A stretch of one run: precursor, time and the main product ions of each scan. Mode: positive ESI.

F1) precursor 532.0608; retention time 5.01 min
peaks = [(149.0923, 40), (172.9211, 30), (206.1791, 21), (209.0928, 41), (210.0898, 27), (218.9216, 39), (245.0884, 68), (246.9740, 34), (250.0834, 28), (253.0508, 34), (268.9522, 34), (281.1279, 26), (281.9929, 34), (295.2294, 36), (298.1503, 90), (299.0685, 40), (299.1332, 22), (300.1433, 30), (316.1114, 17), (316.7982, 4), (324.0374, 26), (326.8883, 30), (330.8296, 28), (337.1913, 47), (347.3834, 12), (360.0725, 36), (383.8217, 28), (410.9435, 36), (415.1624, 33), (431.7860, 48), (432.1860, 100), (433.1945, 60)]

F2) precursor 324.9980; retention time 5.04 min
peaks = [(112.9578, 22), (115.0574, 13), (130.9714, 42), (136.0512, 22), (145.0650, 43), (158.0192, 35), (160.0472, 28), (164.9819, 21), (167.0025, 36), (167.0797, 8), (172.1131, 28), (189.0581, 38), (190.0573, 23), (204.0837, 25), (245.0851, 40), (247.0600, 100), (259.1401, 23), (323.1455, 23)]

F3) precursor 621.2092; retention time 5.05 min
peaks = [(159.0669, 60), (166.9282, 67), (195.1063, 60), (199.1329, 68), (210.1215, 59), (213.1007, 60), (242.9522, 65), (247.7222, 94), (269.9879, 73), (273.1661, 64), (298.8826, 60), (313.1987, 68), (323.2318, 68), (326.7588, 59), (331.8802, 75), (363.8135, 68), (370.8359, 73), (371.2499, 100), (372.8431, 64), (377.1056, 62), (428.0431, 73), (432.2865, 68), (436.9919, 68), (470.0767, 67), (487.3259, 100), (500.1982, 70), (508.2919, 70), (552.8425, 70), (574.9936, 83), (575.1797, 67), (590.3572, 60), (592.7970, 64), (599.1376, 68), (609.4069, 62), (618.4016, 59), (618.9411, 62)]

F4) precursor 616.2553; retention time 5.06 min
peaks = [(117.0881, 39), (135.0133, 54), (175.1317, 91), (192.1127, 63), (212.0676, 87), (242.9557, 54), (296.8971, 65), (347.8955, 48), (350.1227, 100), (356.8883, 48), (364.9304, 50), (385.8441, 65), (394.9476, 46), (398.9168, 85), (401.9117, 72), (417.0421, 39), (482.2762, 70), (484.8803, 61), (498.8237, 39), (499.2016, 31), (555.2739, 30), (562.8409, 50), (566.7715, 65), (573.1385, 48), (577.1862, 59), (590.3572, 69), (595.5040, 37)]

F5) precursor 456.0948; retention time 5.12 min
peaks = [(128.8775, 29), (177.1152, 44), (224.9043, 56), (226.9236, 49), (235.0511, 29), (245.1599, 34), (249.0142, 43), (269.8568, 25), (300.1912, 29), (309.0594, 35), (349.2477, 40), (356.1859, 100), (357.1973, 35), (360.0268, 62), (371.1460, 31), (377.8322, 12), (378.1069, 29), (398.6978, 29), (399.1629, 38), (437.0579, 16), (445.1378, 16), (454.3348, 17)]

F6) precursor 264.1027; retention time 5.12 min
peaks = [(128.0091, 18), (128.9521, 37), (189.0533, 100), (207.1259, 43), (221.9324, 44)]

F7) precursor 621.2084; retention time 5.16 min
peaks = [(133.9882, 76), (149.9901, 72), (164.9205, 55), (175.0761, 52), (203.0981, 49), (211.1321, 43), (224.9072, 47), (280.8905, 44), (288.0911, 77), (297.1401, 32), (315.0890, 60), (332.8412, 59), (342.9309, 60), (362.8985, 45), (362.9933, 23), (371.1688, 69), (388.8400, 53), (392.3643, 32), (393.2243, 39), (399.0791, 41), (399.8230, 51), (413.2417, 61), (429.2744, 44), (443.1662, 45), (463.7326, 56), (481.7379, 33), (491.3873, 28), (495.9775, 44), (522.0916, 52), (561.1508, 44), (572.1231, 31), (573.1471, 27), (579.1329, 29), (606.2605, 51), (618.2075, 61), (619.3998, 100)]

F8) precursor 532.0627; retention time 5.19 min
peaks = [(96.9904, 2), (105.0749, 3), (111.0516, 4), (112.0386, 10), (157.0252, 9), (158.0319, 2), (158.8810, 2), (160.1113, 11), (174.0514, 18), (188.1055, 8), (199.1326, 2), (209.1036, 3), (210.0895, 20), (211.0892, 2), (245.0905, 23), (246.0913, 2), (247.0895, 2), (281.1228, 10), (282.1316, 2), (286.7651, 2), (297.0991, 2), (298.0729, 2), (298.1515, 25), (299.1366, 34), (300.1371, 4), (388.2009, 7), (404.1670, 5), (423.1851, 4), (432.1878, 100), (432.7992, 2), (433.1152, 2), (433.1912, 36), (434.1918, 6), (471.2592, 3), (476.1816, 7), (477.1778, 3)]

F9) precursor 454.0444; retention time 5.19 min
peaks = [(105.0718, 7), (106.0686, 7), (107.0714, 6), (112.1343, 6), (115.0531, 5), (117.0656, 5), (128.0653, 5), (131.0829, 17), (131.1308, 4), (132.0934, 5), (135.0424, 11), (143.0834, 5), (152.0631, 5), (158.1042, 6), (160.1119, 100), (161.1132, 11), (170.0902, 8), (177.0781, 5), (183.2004, 4), (187.0865, 5), (187.1110, 5), (188.1070, 39), (188.1387, 7), (189.1093, 5), (202.1152, 6), (204.1020, 27), (205.0996, 6), (216.1080, 5), (223.1021, 7), (224.1140, 6), (231.1585, 6), (247.1458, 6), (276.1740, 5), (310.1660, 4), (346.8193, 5), (350.3904, 8)]

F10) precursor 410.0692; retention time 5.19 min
peaks = [(97.0767, 21), (101.0843, 12), (102.0631, 16), (105.0219, 11), (115.0531, 13), (131.0784, 19), (132.0807, 15), (133.1005, 16), (135.0438, 20), (145.0637, 21), (152.0692, 16), (155.9519, 13), (158.1143, 16), (158.1994, 5), (160.1117, 100), (160.1454, 5), (161.1162, 29), (162.0653, 12), (162.1236, 11), (162.2047, 9), (164.1521, 18), (186.1131, 15), (188.1026, 12), (189.1173, 19), (217.1052, 15), (222.0213, 9), (223.0932, 17), (223.1170, 10), (237.1704, 13), (250.0831, 11), (257.1064, 16), (258.1574, 8), (293.1705, 14), (337.1397, 12), (375.2792, 18), (408.2120, 8)]

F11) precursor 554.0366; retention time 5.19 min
peaks = [(145.0062, 13), (149.1310, 15), (180.0366, 13), (196.0023, 17), (206.0563, 53), (207.0571, 18), (223.0773, 23), (249.0953, 42), (250.1807, 17), (254.0582, 16), (258.0487, 11), (260.1471, 11), (267.1086, 19), (291.1158, 18), (293.1228, 11), (298.1326, 16), (325.1234, 16), (326.1650, 11), (351.1993, 12), (357.0307, 11), (366.9516, 14), (388.1967, 12), (399.4810, 16), (401.1694, 11), (404.1567, 11), (407.1471, 14), (410.1784, 34), (411.1790, 53), (425.1732, 11), (431.4298, 13), (434.1459, 13), (454.1720, 100), (455.1732, 38), (488.1370, 12), (489.7961, 14), (493.1230, 15)]

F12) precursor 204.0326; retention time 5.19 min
peaks = [(115.0593, 100), (131.0898, 59), (143.0738, 60), (145.0949, 56), (160.1151, 40), (188.1087, 16)]

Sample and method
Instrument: maXis
Preparation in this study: Compounds diluted from 10 mM DMSO stock to 10 µM in methanol; Kinetex C18 column, 7 min water-acetonitrile gradient with 0.1% formic acid; maXis qTOF, positive ESI, data-dependent MS/MS.
Sample: method: Bruker maXis qTOF, positive ESI, C18 reversed phase LC-MS/MS; run type: standard
Study: NIH Natural Products Library
